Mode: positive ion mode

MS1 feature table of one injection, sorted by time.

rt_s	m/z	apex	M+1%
971	186.986	1.8e1	-
971	500.530	1.1e1	-
971	595.598	4.7e1	-
972	548.521	4.6e1	-
972	337.338	3.7e1	-
972	661.649	3.5e1	-
972	551.532	3.0e1	-
972	716.711	2.6e1	-
972	665.668	2.6e1	-
972	520.487	2.4e1	-
972	729.717	1.0e1	-
972	138.979	9.1e0	-
972	638.655	4.9e1	-
972	660.644	4.0e1	-
972	510.508	3.1e1	-
972	589.548	3.1e1	-
972	577.565	3.1e1	-
972	707.709	2.2e1	-
972	273.173	1.6e1	-
972	495.473	1.3e1	-
973	650.668	5.3e1	-
973	635.630	4.8e1	-
973	579.577	4.5e1	-
973	605.588	4.3e1	-
973	591.577	3.8e1	-
973	649.655	3.5e1	-
973	659.627	3.4e1	-
973	643.595	3.0e1	-
973	663.476	2.6e1	-
973	571.503	2.3e1	-
973	486.517	9.1e0	-
973	540.550	4.1e1	53
973	549.521	3.1e1	-
973	656.622	2.4e1	-
973	514.534	1.8e1	-
974	406.335	5.3e1	-
974	579.563	5.2e1	-
974	596.615	4.9e1	-
974	630.605	4.5e1	-
974	637.633	3.2e1	-
974	523.506	1.9e1	-
974	284.923	1.5e1	-
974	740.700	1.3e1	-
974	632.622	4.7e1	-
974	581.580	4.1e1	-
974	645.619	3.8e1	-
974	567.567	3.5e1	-
974	586.529	2.3e1	-
974	452.412	1.4e1	-
974	664.489	1.3e1	-
975	593.579	4.6e1	-
975	631.597	3.8e1	-
975	182.197	3.6e1	-
975	615.567	3.5e1	-
975	688.672	3.4e1	-
975	570.598	3.2e1	-
975	673.649	2.9e1	-
975	639.657	2.4e1	-
975	494.475	2.3e1	-
975	653.684	2.2e1	-
975	691.691	2.1e1	-
975	511.502	1.8e1	-
975	531.381	1.5e1	-
975	515.432	1.0e1	-
975	607.603	4.8e1	-
975	657.611	3.4e1	-
975	686.651	3.3e1	-
975	694.700	3.3e1	-
975	628.592	2.9e1	-
975	429.323	2.7e1	-
975	655.597	2.5e1	-
976	593.588	4.9e1	-
976	671.638	2.8e1	-
976	115.967	1.0e1	-
976	662.667	4.8e1	-
976	690.684	4.3e1	-
976	553.558	3.5e1	-
976	510.496	3.1e1	-
976	357.269	2.9e1	-
976	677.685	2.8e1	-
976	534.501	2.8e1	-
976	626.658	2.2e1	-
976	217.109	2.0e1	-
976	145.961	1.8e1	-
976	717.654	1.6e1	-
976	415.308	1.4e1	-
977	638.667	4.2e1	-
977	102.133	1.9e1	-
977	519.454	1.4e1	-
977	661.634	3.8e1	-
977	540.559	3.5e1	-
977	560.527	3.1e1	-
977	243.891	2.7e1	-
977	686.664	2.6e1	-
977	684.648	2.6e1	-
977	720.717	2.5e1	-
977	182.964	2.5e1	-
977	715.198	2.0e1	-
977	339.354	1.9e1	-
977	713.670	1.8e1	-
977	441.330	1.5e1	-
978	548.523	4.1e1	-
978	672.644	3.9e1	-
978	141.988	2.8e1	-
978	570.472	2.0e1	-
978	529.438	1.9e1	-
978	393.302	1.5e1	-
978	124.093	1.1e1	-
978	526.538	3.9e1	42
978	537.521	3.2e1	-
978	549.514	3.2e1	-
978	141.000	3.1e1	-
978	551.543	3.1e1	-
978	522.511	3.0e1	-
978	673.631	2.7e1	-
978	601.549	2.6e1	-
978	531.471	1.7e1	-
978	728.660	1.7e1	-
978	543.471	1.7e1	-
978	665.448	1.4e1	-
978	532.386	1.0e1	-
979	610.624	5.0e1	-
979	591.565	4.1e1	-
979	512.514	3.5e1	-
979	637.647	3.4e1	-
979	645.607	3.1e1	-
979	675.673	2.8e1	-
979	186.985	1.7e1	-
979	112.519	1.5e1	-
979	170.101	1.4e1	-
979	623.639	5.0e1	-
979	406.333	4.5e1	-
979	336.335	2.6e1	-
980	574.546	4.2e1	-
980	413.278	3.4e1	-
980	692.707	3.2e1	-
980	510.505	3.1e1	52
980	563.545	2.9e1	-
980	542.567	2.7e1	-
980	111.523	2.3e1	-
980	648.651	5.1e1	-
980	522.506	3.9e1	-
980	313.247	3.1e1	-
980	584.521	2.8e1	-
980	730.729	2.0e1	-
980	473.353	1.8e1	-
980	703.522	1.2e1	-
980	675.516	1.1e1	-
980	261.136	1.1e1	-
980	763.709	1.0e1	-
980	149.028	9.9e0	-
981	664.676	5.1e1	-
981	631.589	4.4e1	-
981	686.643	3.3e1	-
981	508.494	3.0e1	-
981	736.716	2.9e1	-
981	535.521	2.1e1	-
981	713.656	1.8e1	-
981	407.335	1.7e1	-
981	649.643	4.8e1	-
981	600.555	3.3e1	-
981	661.648	3.2e1	-
981	655.585	3.1e1	-
981	663.473	2.8e1	-
981	399.317	2.2e1	-
981	171.152	1.3e1	-
981	124.089	1.1e1	-
982	624.648	4.7e1	-
982	146.986	3.9e1	-
982	617.581	3.6e1	-
982	102.129	3.0e1	-
982	698.649	2.9e1	-
982	217.114	2.5e1	-
982	613.538	2.5e1	-
982	523.503	2.4e1	-
982	103.963	2.4e1	-
982	639.560	2.1e1	-
982	707.478	1.4e1	-
982	245.890	1.2e1	-
982	394.337	1.0e1	-
982	650.646	5.1e1	-
982	554.569	5.0e1	-
982	680.691	2.8e1	-
982	521.485	1.8e1	-
982	105.960	1.4e1	-
983	674.659	4.3e1	-
983	635.623	4.7e1	-
983	577.553	4.1e1	-
983	357.266	3.4e1	-
983	679.673	3.2e1	-
983	724.688	2.6e1	-
983	506.471	2.0e1	-
983	415.317	1.7e1	-
983	705.529	1.6e1	-
983	728.715	1.5e1	-
984	660.637	5.0e1	-
984	182.197	3.8e1	-
984	553.546	3.5e1	-
984	586.529	3.1e1	-
984	669.621	2.7e1	-
984	141.001	2.2e1	-
984	485.380	1.9e1	-
984	440.370	1.5e1	-
984	697.641	2.4e1	-
984	713.669	1.8e1	-
984	147.936	1.3e1	-
984	569.479	1.1e1	-
985	391.290	2.9e1	-
985	561.522	2.8e1	-
985	371.290	2.0e1	-
985	533.497	1.6e1	-
985	436.373	1.3e1	-
985	113.017	1.3e1	-
985	335.280	1.1e1	-
985	630.605	4.5e1	-
985	628.577	3.3e1	-
985	512.521	2.9e1	-
985	704.707	2.7e1	-
985	677.693	2.5e1	-
985	532.498	2.0e1	-
985	528.560	1.7e1	-
985	186.987	1.7e1	-
986	536.513	4.8e1	53
986	602.571	4.6e1	-
986	621.612	4.3e1	-
986	671.630	2.7e1	-
986	726.701	1.9e1	-
986	494.473	1.7e1	-
986	508.502	1.6e1	-
986	715.584	1.1e1	-
986	170.106	1.1e1	-
986	605.433	1.0e1	-
986	562.543	4.7e1	-
986	570.598	2.4e1	-
986	559.501	2.2e1	-
986	547.495	2.1e1	-
986	750.551	2.0e1	-
986	492.446	1.6e1	-
986	750.725	1.6e1	-
986	380.340	1.1e1	-
987	551.533	3.8e1	-
987	565.554	3.7e1	-
987	591.569	3.4e1	-
987	651.675	3.3e1	-
987	575.539	2.9e1	-
987	546.510	2.4e1	-
987	751.523	2.2e1	-
987	112.090	2.1e1	-
987	747.750	2.0e1	-
987	555.582	1.9e1	-
987	513.526	1.5e1	-
987	588.540	4.4e1	-
987	603.561	4.2e1	-
987	651.634	3.5e1	-
987	712.672	2.4e1	-
987	539.533	2.3e1	-
987	407.341	1.7e1	-
987	505.439	1.5e1	-
987	719.534	1.4e1	-
988	684.647	3.3e1	-
988	627.566	2.5e1	-
988	611.641	2.1e1	-
988	327.259	1.6e1	-
988	527.540	1.1e1	-
988	576.555	4.7e1	-
988	661.638	3.8e1	-
988	701.648	3.0e1	-
988	601.562	3.0e1	-
988	143.964	2.9e1	-
988	525.531	2.4e1	-
989	664.674	5.1e1	-
989	636.651	4.8e1	-
989	647.630	4.2e1	-
989	547.508	2.5e1	-
989	626.683	1.6e1	-
989	602.565	4.6e1	-
989	646.623	4.3e1	-
989	674.660	3.8e1	-
989	660.648	3.8e1	-
989	626.584	3.3e1	-
990	634.630	5.2e1	-
990	678.683	4.7e1	-
990	615.566	3.9e1	-
990	572.498	3.6e1	-
990	690.699	3.4e1	-
990	401.292	3.2e1	-
990	575.530	2.9e1	-
990	512.514	2.8e1	-
990	532.480	2.3e1	-
990	612.202	2.2e1	-
990	102.133	2.1e1	-
990	495.464	1.6e1	-
990	567.562	4.7e1	-
990	540.552	4.0e1	42
990	704.710	2.8e1	-
990	184.994	2.7e1	-
990	429.324	2.4e1	-
990	399.314	2.3e1	-
990	758.710	2.1e1	-
990	689.680	1.9e1	-
990	663.461	1.9e1	-
990	700.699	1.8e1	-
990	533.349	1.4e1	-
991	613.540	2.4e1	-
991	273.174	2.2e1	-
991	624.218	2.0e1	-
991	111.523	1.2e1	-
991	632.617	5.3e1	-
991	662.652	5.2e1	-
991	621.611	4.0e1	-
991	673.636	3.7e1	-
991	510.507	2.8e1	-
991	561.511	2.7e1	-
991	103.963	2.4e1	-
991	625.655	2.1e1	-
992	607.599	4.5e1	-
992	579.566	4.1e1	-
992	681.639	2.3e1	-
992	485.384	2.0e1	-
992	576.558	4.5e1	-
992	623.629	3.9e1	-
992	665.655	3.8e1	-
992	526.435	1.8e1	-
992	141.000	1.7e1	-
992	440.360	1.5e1	-
993	610.192	5.2e1	-
993	568.589	4.8e1	-
993	610.625	4.5e1	-
993	612.529	3.2e1	-
993	534.507	2.7e1	-
993	498.511	2.0e1	-
993	724.687	2.0e1	-
993	105.956	1.4e1	-
993	590.562	5.1e1	-
993	605.575	4.5e1	-
993	643.595	3.3e1	-
993	639.681	2.6e1	-
993	385.303	2.6e1	-
993	613.198	1.6e1	-
993	397.342	1.5e1	-
993	145.960	1.0e1	-
994	599.539	2.5e1	-
994	537.534	2.4e1	-
994	641.581	2.4e1	-
994	554.566	4.8e1	45
994	619.602	3.8e1	-
994	587.534	3.0e1	-
994	546.503	2.9e1	-
994	556.588	2.8e1	-
994	408.361	1.8e1	-
994	355.286	1.8e1	-
994	339.350	1.8e1	-
994	438.388	1.6e1	-
994	612.659	1.5e1	-
994	727.662	1.4e1	-
994	772.766	1.1e1	-
995	617.582	3.8e1	-
995	603.568	3.6e1	-
995	734.740	2.5e1	-
995	487.359	2.4e1	-
995	646.630	5.2e1	-
995	406.339	3.9e1	-
995	649.650	3.6e1	-
995	700.646	3.3e1	-
995	657.610	2.6e1	-
995	571.502	2.4e1	-
995	511.516	1.6e1	-
995	335.292	1.5e1	-
995	775.708	1.3e1	-
996	686.633	4.2e1	-
996	673.641	3.0e1	-
996	586.527	2.6e1	-
996	750.536	2.3e1	-
996	697.649	2.2e1	-
996	927.253	1.8e1	-
996	124.089	1.1e1	-
996	436.372	1.1e1	-
996	620.609	5.3e1	-
996	612.558	4.0e1	-
996	589.551	3.8e1	-
996	643.605	3.1e1	-
996	567.572	3.1e1	-
996	683.632	2.7e1	-
997	529.427	2.9e1	-
997	575.537	2.9e1	-
997	720.718	2.8e1	-
997	380.337	1.7e1	-
997	702.671	3.7e1	-
997	565.548	3.3e1	-
997	563.534	2.7e1	-
997	539.538	2.7e1	-
997	523.513	2.7e1	-
997	640.591	2.6e1	-
997	142.102	9.1e0	-
998	662.664	5.1e1	-
998	595.601	4.6e1	-
998	702.689	3.3e1	-
998	313.240	3.3e1	-
998	560.515	3.0e1	-
998	688.682	2.8e1	-
